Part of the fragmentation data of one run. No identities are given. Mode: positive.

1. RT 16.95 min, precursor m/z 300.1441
  114.1433 | 201
  185.7956 | 167
  207.1874 | 105
  215.1422 | 100
  240.0853 | 686
  242.9207 | 126
  247.1218 | 218
  258.0021 | 166
  282.2368 | 560
  283.2455 | 999

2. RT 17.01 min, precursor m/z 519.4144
  305.2503 | 949
  354.8222 | 999

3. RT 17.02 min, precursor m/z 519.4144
  311.2918 | 225
  459.4043 | 284
  460.4882 | 139
  461.3376 | 257
  477.2350 | 138
  483.3326 | 202
  501.4490 | 999
  502.4021 | 220
  504.3461 | 112
  510.8652 | 159

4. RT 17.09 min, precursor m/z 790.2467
  184.0729 | 999
  237.0786 | 593
  281.0515 | 397
  285.0120 | 344
  341.0161 | 466
  355.0700 | 930
  444.2197 | 582
  488.4852 | 360
  506.4917 | 612
  731.4316 | 709

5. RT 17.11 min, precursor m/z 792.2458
  184.0629 | 153
  371.0183 | 88
  429.0699 | 122
  431.0722 | 182
  447.1745 | 124
  503.1321 | 157
  504.1012 | 165
  505.1127 | 449
  743.0573 | 999
  757.2039 | 222

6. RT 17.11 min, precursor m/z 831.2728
  124.9996 | 21
  146.9819 | 44
  184.0734 | 999
  185.0774 | 74
  250.2530 | 108
  528.4749 | 203
  645.0061 | 18
  652.4675 | 197
  711.5485 | 35
  757.8822 | 19

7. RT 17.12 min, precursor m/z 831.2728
  184.0732 | 248
  250.2569 | 98
  488.5402 | 73
  506.5613 | 123
  688.4464 | 56
  711.5048 | 999
  770.4537 | 66
  771.5360 | 266
  772.4585 | 101
  813.6230 | 47

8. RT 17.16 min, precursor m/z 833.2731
  184.1185 | 999
  506.4393 | 381
  529.4008 | 392
  573.3749 | 407
  691.7050 | 420
  711.8481 | 377
  786.9295 | 482
  788.8026 | 378
  815.6208 | 709
  829.7263 | 725

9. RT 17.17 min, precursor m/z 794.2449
  357.1478 | 106
  430.1844 | 82
  431.1668 | 184
  447.1301 | 95
  504.9921 | 225
  506.0323 | 188
  507.0703 | 295
  744.2170 | 205
  745.0961 | 999
  759.0749 | 385

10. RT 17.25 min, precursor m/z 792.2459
  355.0758 | 98
  429.1771 | 111
  431.1690 | 143
  447.0623 | 156
  503.1018 | 246
  504.2183 | 189
  505.1610 | 382
  741.8359 | 176
  743.2121 | 999
  757.3168 | 301

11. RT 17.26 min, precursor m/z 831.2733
  184.0924 | 185
  643.5288 | 103
  644.6618 | 80
  647.6398 | 153
  673.6182 | 65
  689.4868 | 82
  770.6386 | 155
  771.5857 | 999
  772.6520 | 169
  794.5135 | 66

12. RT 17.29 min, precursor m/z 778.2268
  146.9818 | 999
  223.0642 | 182
  266.9986 | 172
  281.0515 | 321
  285.0088 | 180
  341.0179 | 383
  355.0703 | 789
  359.0290 | 141
  573.4874 | 429
  595.4699 | 914

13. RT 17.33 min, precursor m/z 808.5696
  184.0761 | 623
  222.0947 | 115
  537.3284 | 450
  606.4462 | 166
  620.6305 | 144
  621.4914 | 731
  649.5263 | 241
  650.5037 | 999
  666.4791 | 545
  762.6229 | 325

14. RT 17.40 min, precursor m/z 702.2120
  184.0075 | 999
  185.0670 | 66
  401.1934 | 110
  402.2874 | 136
  595.1232 | 128
  642.4849 | 49
  667.1361 | 100
  683.6583 | 85
  684.4756 | 79
  685.4366 | 209

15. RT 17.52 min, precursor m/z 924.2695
  149.0449 | 130
  223.0641 | 151
  266.9993 | 285
  281.0511 | 381
  285.0096 | 271
  299.0619 | 161
  341.0179 | 583
  355.0701 | 999
  359.0285 | 258
  429.0880 | 110

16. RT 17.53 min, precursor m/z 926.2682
  266.9991 | 222
  281.0509 | 393
  285.0095 | 260
  341.0181 | 556
  342.0174 | 258
  343.0146 | 219
  355.0710 | 999
  356.0709 | 541
  357.0673 | 424
  359.0286 | 238

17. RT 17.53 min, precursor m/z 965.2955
  740.4971 | 189
  741.5195 | 203
  804.4449 | 572
  806.6903 | 329
  825.5366 | 222
  880.6010 | 999
  905.5179 | 450
  906.6852 | 587
  907.6360 | 759
  947.7326 | 198

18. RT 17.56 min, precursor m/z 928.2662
  355.0440 | 107
  357.0508 | 233
  429.0288 | 100
  430.0851 | 144
  431.1213 | 334
  432.0957 | 160
  433.1340 | 105
  447.2005 | 100
  892.0214 | 117
  893.1880 | 999

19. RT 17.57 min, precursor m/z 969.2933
  802.8233 | 356
  879.7549 | 302
  883.6585 | 999
  884.7891 | 592
  908.7651 | 440
  910.7175 | 309
  918.6591 | 854
  930.6787 | 306
  931.3393 | 413
  932.6671 | 316

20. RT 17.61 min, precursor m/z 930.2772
  357.0825 | 150
  358.0339 | 137
  431.0788 | 227
  432.0612 | 240
  433.1117 | 183
  894.2232 | 205
  895.2245 | 999

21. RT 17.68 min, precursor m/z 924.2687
  149.0445 | 108
  223.0633 | 90
  266.9989 | 215
  281.0508 | 336
  285.0091 | 202
  299.0607 | 107
  341.0179 | 507
  355.0701 | 999
  359.0289 | 262
  429.0894 | 99

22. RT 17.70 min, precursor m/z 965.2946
  779.4787 | 359
  849.6970 | 259
  879.5682 | 679
  880.5278 | 615
  890.6604 | 254
  905.7366 | 344
  906.5594 | 268
  907.6768 | 999
  931.6196 | 322
  942.9297 | 261

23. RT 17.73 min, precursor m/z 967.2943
  778.5609 | 825
  779.7099 | 611
  804.9201 | 528
  882.6628 | 574
  907.7045 | 999
  908.6807 | 469
  917.7416 | 352
  931.6506 | 502
  935.8063 | 458
  948.6592 | 630

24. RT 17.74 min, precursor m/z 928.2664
  357.0911 | 250
  429.0572 | 163
  430.0347 | 185
  431.1332 | 250
  432.1783 | 190
  870.5461 | 153
  891.4326 | 131
  892.5803 | 482
  893.2822 | 999
  910.5809 | 226

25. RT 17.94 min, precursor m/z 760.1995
  207.0324 | 77
  223.0637 | 432
  225.0430 | 109
  266.9991 | 186
  281.0512 | 520
  285.0097 | 171
  299.0618 | 215
  341.0178 | 185
  355.0702 | 999
  429.0888 | 108

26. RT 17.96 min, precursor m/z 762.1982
  223.0636 | 691
  266.9987 | 240
  281.0511 | 710
  282.0514 | 272
  283.0482 | 326
  285.0094 | 260
  299.0614 | 264
  355.0700 | 999
  356.0706 | 546
  357.0674 | 868

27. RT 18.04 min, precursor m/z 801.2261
  183.9627 | 87
  450.4557 | 67
  479.3860 | 82
  617.4941 | 201
  682.3921 | 100
  740.5244 | 100
  741.4852 | 999
  742.4890 | 525
  782.6691 | 60
  783.6471 | 111

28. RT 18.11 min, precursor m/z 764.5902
  104.1068 | 226
  124.9994 | 31
  146.9821 | 27
  184.0733 | 999
  478.3335 | 30
  542.4913 | 58
  666.4844 | 34
  709.3223 | 63
  746.4205 | 29
  750.7629 | 22

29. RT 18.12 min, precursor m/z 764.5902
  183.9850 | 45
  478.4843 | 14
  623.5434 | 48
  706.5409 | 999
  709.4094 | 11
  725.6080 | 55
  733.8788 | 19
  734.8285 | 73
  745.6893 | 11
  746.5400 | 124

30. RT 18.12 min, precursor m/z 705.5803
  124.9995 | 17
  184.0731 | 999
  185.0767 | 265
  186.0774 | 104

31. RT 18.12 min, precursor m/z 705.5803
  184.0839 | 999
  185.0405 | 276
  186.0965 | 115
  686.7452 | 19
  687.7261 | 136

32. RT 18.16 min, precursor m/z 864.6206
  520.5090 | 53
  521.6451 | 35
  522.5808 | 68
  539.4925 | 26
  540.5809 | 16
  805.5041 | 17
  806.5552 | 999
  832.6620 | 104
  846.6063 | 405
  847.8634 | 16

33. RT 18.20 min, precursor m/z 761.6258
  355.0797 | 264
  356.0578 | 205
  371.1801 | 309
  372.0804 | 254
  702.6140 | 246
  703.6534 | 632
  725.6650 | 225
  743.6820 | 361
  744.7156 | 234
  761.6153 | 999

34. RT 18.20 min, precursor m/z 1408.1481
  685.5338 | 23
  686.5398 | 28
  703.5917 | 855
  704.5336 | 999
  705.5114 | 174
  717.5658 | 39
  718.5825 | 42
  886.6520 | 543
  887.6198 | 793
  888.5957 | 178

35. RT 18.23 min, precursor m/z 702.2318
  223.0634 | 305
  281.0496 | 273
  283.0478 | 180
  341.0179 | 205
  343.0138 | 214
  355.0697 | 982
  356.0694 | 593
  357.0669 | 999
  371.0981 | 123
  431.0865 | 193

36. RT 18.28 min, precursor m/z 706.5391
  184.0406 | 999
  185.0520 | 154
  186.0453 | 105
  187.1862 | 10
  687.8010 | 28
  688.6967 | 48

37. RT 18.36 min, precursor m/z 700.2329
  223.0636 | 201
  264.2683 | 223
  265.2719 | 149
  266.9991 | 176
  281.0511 | 330
  285.0096 | 166
  299.0622 | 131
  341.0179 | 303
  355.0700 | 999
  359.0287 | 129

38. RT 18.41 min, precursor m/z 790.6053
  184.0734 | 423
  250.2532 | 109
  262.2529 | 999
  264.2686 | 63
  280.2632 | 112
  476.3135 | 122
  478.3288 | 89
  504.3418 | 28
  610.5853 | 26
  612.6055 | 44

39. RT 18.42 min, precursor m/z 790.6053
  184.1473 | 78
  262.2040 | 393
  476.3918 | 135
  478.3636 | 95
  610.6601 | 999
  612.6114 | 123
  628.6807 | 314
  649.4954 | 149
  731.5297 | 51
  754.4968 | 88

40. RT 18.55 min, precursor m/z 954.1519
  147.0657 | 344
  149.0449 | 570
  221.0843 | 309
  400.9845 | 353
  460.9522 | 353
  534.9702 | 380
  594.9363 | 525
  654.9041 | 487
  728.9230 | 999
  742.9744 | 313

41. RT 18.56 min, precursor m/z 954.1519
  683.1194 | 18
  743.0562 | 22
  817.1019 | 118
  831.0396 | 257
  846.9662 | 70
  848.8546 | 22
  905.0728 | 999
  919.1151 | 302
  921.0403 | 210
  936.9413 | 139

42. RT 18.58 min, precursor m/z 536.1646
  147.0658 | 200
  149.0450 | 321
  221.0846 | 124
  223.0638 | 89
  281.0513 | 999
  299.0620 | 407
  326.9662 | 139
  341.0181 | 167
  344.9768 | 95
  415.0372 | 437

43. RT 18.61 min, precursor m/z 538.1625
  147.0656 | 370
  149.0448 | 535
  281.0510 | 873
  282.0517 | 452
  283.0483 | 999
  299.0614 | 343
  301.0589 | 431
  328.9632 | 181
  343.0153 | 210
  417.0350 | 806

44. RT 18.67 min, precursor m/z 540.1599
  147.0657 | 245
  149.0449 | 390
  151.0415 | 270
  281.0511 | 289
  282.0514 | 274
  283.0484 | 999
  284.0487 | 346
  285.0456 | 402
  301.0589 | 407
  419.0326 | 542

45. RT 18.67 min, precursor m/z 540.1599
  281.0275 | 25
  282.0670 | 22
  283.0380 | 109
  284.0305 | 41
  285.0457 | 55
  301.1039 | 17
  506.2482 | 35
  507.0815 | 348
  521.6137 | 12
  523.0490 | 999

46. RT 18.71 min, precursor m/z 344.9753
  240.1167 | 63
  245.2393 | 69
  259.0178 | 186
  263.2394 | 57
  287.2763 | 135
  299.2903 | 99
  304.0640 | 181
  316.2537 | 260
  327.3068 | 288
  328.1615 | 999

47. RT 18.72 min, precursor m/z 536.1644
  147.0655 | 216
  149.0447 | 332
  221.0842 | 125
  223.0635 | 86
  281.0509 | 999
  299.0616 | 405
  326.9657 | 150
  341.0176 | 147
  344.9763 | 97
  415.0366 | 427

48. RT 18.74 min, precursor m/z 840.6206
  478.3093 | 70
  526.3000 | 67
  655.5659 | 260
  657.6283 | 47
  712.4958 | 24
  755.6427 | 111
  780.7289 | 120
  781.6747 | 190
  782.6013 | 999
  808.5598 | 315

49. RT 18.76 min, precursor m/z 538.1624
  147.0657 | 354
  149.0448 | 509
  281.0511 | 895
  282.0514 | 415
  283.0482 | 999
  299.0620 | 381
  301.0590 | 411
  328.9628 | 206
  343.0164 | 197
  417.0349 | 755

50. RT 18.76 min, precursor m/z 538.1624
  281.0562 | 100
  282.0574 | 50
  283.0471 | 127
  299.1448 | 19
  300.9889 | 11
  505.1112 | 422
  520.2017 | 58
  521.1541 | 999
  521.9830 | 14

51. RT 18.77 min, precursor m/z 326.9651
  89.0708 | 113
  133.1303 | 160
  220.9567 | 75
  251.0420 | 206
  265.8390 | 103
  280.1903 | 73
  281.0097 | 64
  308.2841 | 156
  309.1462 | 322
  326.9613 | 999

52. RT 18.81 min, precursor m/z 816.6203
  100.0831 | 34
  122.0188 | 40
  184.0732 | 999
  257.9369 | 38
  262.2532 | 95
  460.8116 | 39
  478.3315 | 121
  502.3255 | 155
  621.4438 | 42
  728.9103 | 36

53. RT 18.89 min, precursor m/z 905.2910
  281.1541 | 251
  329.8325 | 397
  385.4734 | 377
  694.5946 | 284
  812.9392 | 260
  817.0377 | 999
  846.7395 | 254
  854.5001 | 280
  875.0666 | 380
  887.7881 | 747

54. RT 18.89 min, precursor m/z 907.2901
  504.5252 | 387
  505.3945 | 174
  551.1596 | 194
  602.4846 | 183
  624.3228 | 128
  625.8198 | 161
  781.9407 | 157
  846.6519 | 999
  847.6769 | 565
  851.7866 | 128

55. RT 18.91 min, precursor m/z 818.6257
  184.0927 | 408
  502.2621 | 57
  721.4417 | 29
  759.4788 | 173
  760.5917 | 999
  777.9177 | 24
  780.5403 | 698
  781.6154 | 196
  786.6360 | 119
  788.8196 | 24

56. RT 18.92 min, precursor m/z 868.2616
  355.1349 | 171
  356.1036 | 227
  357.0562 | 438
  358.1258 | 155
  359.0942 | 171
  431.1351 | 135
  505.1176 | 145
  818.4979 | 383
  819.2803 | 999
  833.4072 | 196

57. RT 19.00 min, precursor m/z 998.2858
  149.0448 | 137
  223.0636 | 127
  266.9990 | 298
  281.0509 | 414
  285.0094 | 269
  299.0618 | 162
  341.0175 | 590
  355.0699 | 999
  359.0285 | 233
  429.0881 | 120

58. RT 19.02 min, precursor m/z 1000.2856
  266.9984 | 279
  281.0509 | 355
  285.0095 | 281
  341.0175 | 557
  342.0176 | 234
  343.0145 | 249
  355.0699 | 999
  356.0701 | 342
  357.0672 | 351
  359.0279 | 241

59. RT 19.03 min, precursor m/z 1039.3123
  595.1931 | 341
  727.8373 | 326
  856.8412 | 345
  857.7459 | 254
  922.5748 | 356
  951.5311 | 252
  980.9213 | 302
  1003.6649 | 376
  1007.8386 | 503
  1037.7333 | 999

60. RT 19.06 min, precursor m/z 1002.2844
  266.9975 | 351
  268.9959 | 342
  281.0503 | 662
  282.0511 | 352
  285.0105 | 369
  341.0173 | 618
  343.0170 | 633
  355.0696 | 999
  356.0703 | 707
  357.0679 | 864

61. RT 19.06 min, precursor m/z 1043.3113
  258.0508 | 695
  313.0106 | 453
  651.4340 | 377
  701.7379 | 999
  758.9000 | 693
  806.8784 | 514
  866.8936 | 639
  895.2256 | 501
  958.6983 | 656
  1027.1783 | 522

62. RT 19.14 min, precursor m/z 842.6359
  184.0029 | 155
  502.3784 | 143
  504.3014 | 97
  659.5976 | 94
  782.6492 | 78
  783.5254 | 999
  784.6088 | 296
  806.6410 | 74
  810.6661 | 128
  842.6287 | 106

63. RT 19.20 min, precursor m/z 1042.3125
  770.6533 | 711
  784.6302 | 538
  884.4877 | 474
  950.6197 | 588
  967.0868 | 903
  982.1505 | 999
  983.1234 | 494
  984.6197 | 577
  1026.1324 | 589
  1026.9962 | 926

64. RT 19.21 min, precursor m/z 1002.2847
  266.9988 | 294
  281.0524 | 384
  285.0103 | 414
  341.0195 | 514
  342.0182 | 322
  343.0146 | 798
  355.0698 | 921
  356.0697 | 722
  357.0680 | 999
  361.0254 | 269

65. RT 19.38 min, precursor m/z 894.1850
  147.0656 | 345
  149.0449 | 546
  221.0845 | 375
  225.0422 | 107
  281.0510 | 172
  400.9848 | 174
  460.9514 | 302
  534.9705 | 392
  594.9359 | 573
  668.9564 | 999

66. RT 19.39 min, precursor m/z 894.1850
  683.0189 | 19
  757.0909 | 94
  771.2095 | 19
  808.6072 | 35
  845.1280 | 335
  858.0048 | 38
  859.1656 | 999
  861.1088 | 149
  875.8746 | 23
  877.1310 | 507

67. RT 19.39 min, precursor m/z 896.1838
  759.0874 | 87
  773.1849 | 29
  846.6183 | 101
  847.2537 | 334
  860.5573 | 165
  861.2227 | 999
  862.2040 | 30
  863.1750 | 155
  878.5116 | 121
  879.2244 | 570

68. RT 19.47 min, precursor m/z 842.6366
  478.4167 | 114
  528.4270 | 402
  657.7753 | 135
  782.6131 | 171
  783.5631 | 837
  784.6209 | 999
  806.6442 | 160
  807.7443 | 97
  810.6274 | 335
  824.7546 | 99

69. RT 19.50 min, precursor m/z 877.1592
  757.0935 | 208
  771.0608 | 999
  787.0210 | 859
  806.6335 | 142
  817.5722 | 153
  840.5152 | 391
  841.5243 | 315
  845.1260 | 341
  859.0374 | 514
  860.0456 | 246

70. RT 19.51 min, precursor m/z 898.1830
  775.1824 | 135
  789.0518 | 52
  790.0911 | 77
  791.0615 | 264
  840.6609 | 72
  849.0720 | 138
  863.1296 | 209
  879.8237 | 71
  881.0554 | 999
  881.9785 | 44

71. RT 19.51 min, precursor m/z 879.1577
  181.0261 | 63
  184.0735 | 52
  313.1196 | 145
  369.1827 | 232
  391.2239 | 163
  523.3182 | 38
  557.2055 | 226
  579.3808 | 999
  613.2679 | 501
  669.3303 | 327

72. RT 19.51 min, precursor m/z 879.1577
  579.3515 | 999
  613.2261 | 97
  669.2900 | 255
  772.9658 | 76
  789.1443 | 57
  794.5807 | 65
  820.6061 | 26
  823.4281 | 258
  846.9840 | 29
  861.2589 | 57

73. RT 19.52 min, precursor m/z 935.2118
  806.6040 | 999
  807.6835 | 862
  814.6207 | 158
  815.6556 | 207
  850.6971 | 261
  874.6558 | 314
  875.6606 | 408
  876.6631 | 279
  877.5312 | 220
  917.6552 | 144

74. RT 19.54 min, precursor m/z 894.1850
  770.5342 | 23
  771.1752 | 213
  787.0489 | 466
  808.6588 | 36
  845.0755 | 97
  859.1400 | 130
  861.2264 | 44
  875.4589 | 57
  877.0647 | 999
  877.8326 | 75

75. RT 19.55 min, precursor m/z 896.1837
  771.9496 | 43
  773.0596 | 224
  787.4675 | 67
  788.9961 | 630
  847.0519 | 119
  861.3161 | 136
  863.1580 | 56
  877.5523 | 85
  878.6336 | 354
  879.2945 | 999

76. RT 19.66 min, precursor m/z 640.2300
  207.0401 | 30
  237.0575 | 999
  311.0269 | 139
  355.0111 | 35
  369.0356 | 16
  371.0409 | 133
  385.0707 | 62
  445.0692 | 19
  459.0615 | 45
  519.0804 | 23

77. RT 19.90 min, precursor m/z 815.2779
  146.9818 | 597
  184.0730 | 999
  185.0778 | 297
  368.2797 | 167
  397.2514 | 181
  575.8721 | 180
  632.4964 | 330
  756.5017 | 542
  796.5794 | 551
  797.5783 | 389

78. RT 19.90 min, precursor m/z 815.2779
  184.1737 | 90
  673.5341 | 66
  674.6776 | 75
  755.5301 | 999
  756.6305 | 772
  757.6449 | 123
  785.8696 | 74
  794.3083 | 93
  796.6865 | 148
  797.6725 | 192

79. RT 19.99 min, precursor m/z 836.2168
  184.0443 | 388
  652.8477 | 62
  713.2248 | 70
  729.2339 | 100
  775.5840 | 52
  776.5133 | 304
  777.6224 | 124
  787.1768 | 90
  803.3173 | 79
  819.0847 | 999

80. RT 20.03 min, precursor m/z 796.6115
  184.0571 | 999
  185.0517 | 240
  186.0668 | 82
  613.6701 | 13
  736.4909 | 10
  737.5110 | 18
  753.5782 | 23

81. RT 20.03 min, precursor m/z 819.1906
  146.9818 | 111
  184.0735 | 999
  185.0768 | 46
  262.2525 | 52
  613.5490 | 35
  634.5240 | 42
  635.5262 | 113
  636.5317 | 32
  759.5198 | 158
  760.5287 | 36

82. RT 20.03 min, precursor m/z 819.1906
  184.1462 | 150
  699.1028 | 72
  712.2274 | 71
  713.1464 | 219
  729.2366 | 128
  758.5287 | 180
  759.5640 | 999
  760.6147 | 212
  787.0949 | 74
  801.0681 | 69

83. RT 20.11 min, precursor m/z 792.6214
  124.9984 | 20
  184.0734 | 999
  262.2530 | 130
  264.2707 | 29
  322.3103 | 19
  478.3293 | 110
  479.3335 | 40
  485.7346 | 20
  651.5324 | 106
  688.0280 | 19

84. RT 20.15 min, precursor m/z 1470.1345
  734.7818 | 999
  735.6263 | 951
  736.5485 | 187
  748.6418 | 135
  749.6378 | 151
  750.6229 | 32
  917.7220 | 43
  918.6956 | 68
  1410.0870 | 44
  1411.1371 | 18

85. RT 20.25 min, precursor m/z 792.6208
  104.1072 | 48
  146.9821 | 99
  184.0732 | 999
  250.2518 | 85
  262.2529 | 759
  280.2638 | 73
  478.3274 | 27
  587.5359 | 68
  609.5167 | 58
  733.5130 | 153

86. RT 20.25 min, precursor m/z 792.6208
  184.0360 | 190
  262.2061 | 328
  609.5319 | 58
  612.6043 | 614
  614.6837 | 81
  630.6595 | 217
  651.5177 | 181
  733.5788 | 999
  734.5986 | 313
  774.6619 | 92

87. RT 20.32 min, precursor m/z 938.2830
  149.0449 | 143
  237.0793 | 721
  266.9991 | 294
  281.0510 | 418
  285.0096 | 277
  299.0620 | 161
  341.0175 | 592
  355.0700 | 999
  359.0287 | 243
  429.0892 | 118

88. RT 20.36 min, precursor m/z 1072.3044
  355.1395 | 168
  356.1599 | 138
  446.0531 | 79
  503.3180 | 154
  504.1154 | 155
  740.9354 | 81
  1022.0263 | 99
  1036.3750 | 109
  1037.5793 | 492
  1038.2764 | 999

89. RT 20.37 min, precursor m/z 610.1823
  147.0657 | 74
  149.0449 | 114
  221.0844 | 336
  266.9991 | 162
  281.0512 | 239
  285.0096 | 150
  299.0618 | 96
  355.0701 | 999
  400.9848 | 166
  415.0369 | 109

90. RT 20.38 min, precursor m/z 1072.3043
  281.0944 | 174
  340.9269 | 157
  355.1116 | 563
  429.1353 | 431
  445.2242 | 69
  503.2675 | 351
  519.1331 | 80
  577.3454 | 91
  1036.7607 | 999
  1037.4037 | 535

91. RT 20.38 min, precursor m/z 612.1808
  149.0448 | 225
  221.0843 | 453
  266.9990 | 206
  281.0510 | 236
  283.0483 | 194
  285.0095 | 188
  355.0700 | 625
  356.0706 | 392
  357.0676 | 999
  402.9826 | 257

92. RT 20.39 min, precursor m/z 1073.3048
  267.0441 | 82
  281.1068 | 72
  341.8939 | 74
  356.1590 | 264
  357.1589 | 155
  498.4249 | 356
  503.1275 | 80
  504.4437 | 115
  1039.0077 | 106
  1040.2141 | 999

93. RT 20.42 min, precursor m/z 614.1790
  283.0106 | 59
  355.0624 | 197
  356.1085 | 302
  357.0544 | 999
  358.0472 | 509
  359.0435 | 712
  373.0825 | 55
  375.0999 | 43
  581.0937 | 125
  597.1075 | 69

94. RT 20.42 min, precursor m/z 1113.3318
  505.2719 | 337
  667.3900 | 247
  669.2042 | 472
  891.1878 | 547
  951.1212 | 999
  1054.5950 | 623
  1055.3090 | 129

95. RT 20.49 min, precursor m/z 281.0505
  149.1191 | 61
  155.1734 | 64
  205.1082 | 245
  206.0832 | 531
  207.1084 | 999
  227.0808 | 52
  239.1805 | 48
  253.0751 | 113
  263.2996 | 360
  265.1273 | 69

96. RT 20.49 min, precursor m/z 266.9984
  129.0297 | 542
  131.1044 | 544
  145.1029 | 269
  147.1683 | 311
  173.1609 | 295
  176.1531 | 741
  177.1219 | 583
  224.9509 | 210
  249.2749 | 999
  251.0297 | 319

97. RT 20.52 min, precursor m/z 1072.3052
  250.0822 | 117
  373.1637 | 101
  429.0076 | 83
  431.1741 | 87
  445.4108 | 163
  503.3593 | 66
  817.3023 | 125
  932.2370 | 176
  1039.1957 | 999
  1056.7300 | 219

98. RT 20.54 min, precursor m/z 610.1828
  147.0656 | 77
  149.0448 | 122
  221.0843 | 333
  266.9990 | 172
  281.0511 | 246
  285.0096 | 150
  299.0617 | 89
  355.0701 | 999
  400.9847 | 162
  415.0365 | 98

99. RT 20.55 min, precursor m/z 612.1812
  149.0447 | 164
  221.0842 | 423
  223.0809 | 204
  266.9991 | 150
  281.0506 | 219
  283.0481 | 176
  355.0700 | 703
  356.0702 | 377
  357.0676 | 999
  402.9826 | 234

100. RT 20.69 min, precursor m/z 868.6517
  464.3535 | 22
  526.3287 | 38
  530.4833 | 15
  685.4872 | 20
  783.5038 | 17
  808.6671 | 92
  809.5576 | 107
  810.5662 | 999
  832.4993 | 21
  833.6261 | 13

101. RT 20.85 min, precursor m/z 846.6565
  184.0043 | 212
  502.3083 | 107
  506.4024 | 40
  758.0695 | 41
  759.0337 | 53
  787.5667 | 236
  788.5861 | 958
  789.1981 | 42
  808.5604 | 999
  809.6443 | 241

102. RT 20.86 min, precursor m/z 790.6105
  124.9997 | 32
  184.0734 | 999
  185.0769 | 392
  186.0776 | 415
  187.0812 | 85
  188.0825 | 18

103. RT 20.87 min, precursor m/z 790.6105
  184.0583 | 999
  185.0804 | 504
  186.0734 | 404
  187.0235 | 103
  188.1261 | 28
  649.6158 | 33
  731.6308 | 18
  747.4711 | 26
  773.7400 | 13
  790.6042 | 187

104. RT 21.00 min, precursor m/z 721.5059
  184.0733 | 999
  185.0765 | 161
  186.0777 | 56
  186.9857 | 43
  226.1803 | 42
  267.7431 | 48
  312.1812 | 39
  321.2018 | 43
  551.3298 | 58
  694.9543 | 49

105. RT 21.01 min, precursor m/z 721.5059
  184.0405 | 999
  185.1174 | 509
  353.1215 | 66
  597.2674 | 135
  597.9563 | 59
  631.5863 | 76
  663.5352 | 99
  703.5601 | 118
  704.6782 | 59
  713.3683 | 160

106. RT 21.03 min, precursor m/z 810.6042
  184.0405 | 999
  185.0275 | 58
  522.3337 | 49
  627.6219 | 58
  630.6216 | 86
  648.7227 | 36
  750.5860 | 201
  751.5581 | 405
  792.6875 | 94
  810.6027 | 41

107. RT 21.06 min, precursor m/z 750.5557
  184.0335 | 999
  185.0166 | 207
  186.1169 | 38
  364.2155 | 72
  390.3842 | 38
  625.5250 | 176
  626.5298 | 145
  663.4206 | 48
  707.6886 | 21
  732.7137 | 37

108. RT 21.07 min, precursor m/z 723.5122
  184.1223 | 72
  598.5607 | 77
  599.6471 | 238
  607.5590 | 48
  663.4438 | 517
  664.4536 | 999
  665.5387 | 58
  687.6893 | 50
  705.5577 | 271
  706.5421 | 189

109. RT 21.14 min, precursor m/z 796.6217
  184.0493 | 999
  482.3268 | 14
  613.4860 | 79
  655.5326 | 28
  737.4439 | 467

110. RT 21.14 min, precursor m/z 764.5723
  102.1275 | 999
  184.0733 | 197
  185.0766 | 31
  186.0781 | 14
  361.2717 | 12
  387.2897 | 51
  495.2359 | 19

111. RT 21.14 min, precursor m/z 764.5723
  184.1147 | 323
  361.2704 | 96
  378.2504 | 999
  387.3170 | 531
  404.3495 | 539
  500.5887 | 109
  623.6631 | 114
  721.6578 | 104
  746.5793 | 343
  747.5812 | 244

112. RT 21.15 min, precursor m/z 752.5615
  184.1262 | 21
  266.3245 | 15
  363.4477 | 43
  364.2828 | 363
  389.3111 | 154
  390.2795 | 133
  392.4050 | 21
  611.5391 | 999
  692.6852 | 16
  734.5515 | 92

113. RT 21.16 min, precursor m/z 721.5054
  111.0406 | 48
  146.8356 | 40
  172.1518 | 38
  175.1684 | 37
  184.0733 | 999
  185.0769 | 232
  186.0768 | 132
  457.8832 | 39
  517.9733 | 47
  653.6373 | 37

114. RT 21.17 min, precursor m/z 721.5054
  166.1930 | 38
  184.1679 | 999
  184.9135 | 188
  186.0748 | 199
  479.5226 | 79
  480.4893 | 78
  481.5206 | 46
  552.1384 | 25
  647.2752 | 30
  660.9433 | 39

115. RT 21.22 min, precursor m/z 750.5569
  146.9821 | 67
  184.0733 | 999
  185.0768 | 203
  186.0773 | 92
  194.7869 | 21
  361.2740 | 31
  384.3777 | 22
  387.2863 | 31
  421.9040 | 22
  603.5328 | 29

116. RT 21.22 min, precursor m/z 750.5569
  184.0460 | 999
  185.1481 | 216
  364.2997 | 322
  390.2212 | 363
  609.6425 | 239
  625.5506 | 730
  626.5125 | 613
  691.6165 | 465
  707.5084 | 434
  732.6416 | 247

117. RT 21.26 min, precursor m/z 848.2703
  184.0732 | 999
  185.0767 | 99
  223.0635 | 60
  266.9989 | 116
  281.0508 | 185
  285.0094 | 112
  299.0610 | 63
  341.0173 | 200
  355.0698 | 493
  359.0287 | 101

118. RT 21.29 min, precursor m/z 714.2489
  207.0263 | 65
  237.0163 | 999
  311.0731 | 157
  355.0514 | 75
  371.0869 | 133
  378.2135 | 32
  385.0911 | 68
  445.0821 | 66
  459.1439 | 60
  533.0949 | 39

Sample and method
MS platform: LTQ Velos ETD
Run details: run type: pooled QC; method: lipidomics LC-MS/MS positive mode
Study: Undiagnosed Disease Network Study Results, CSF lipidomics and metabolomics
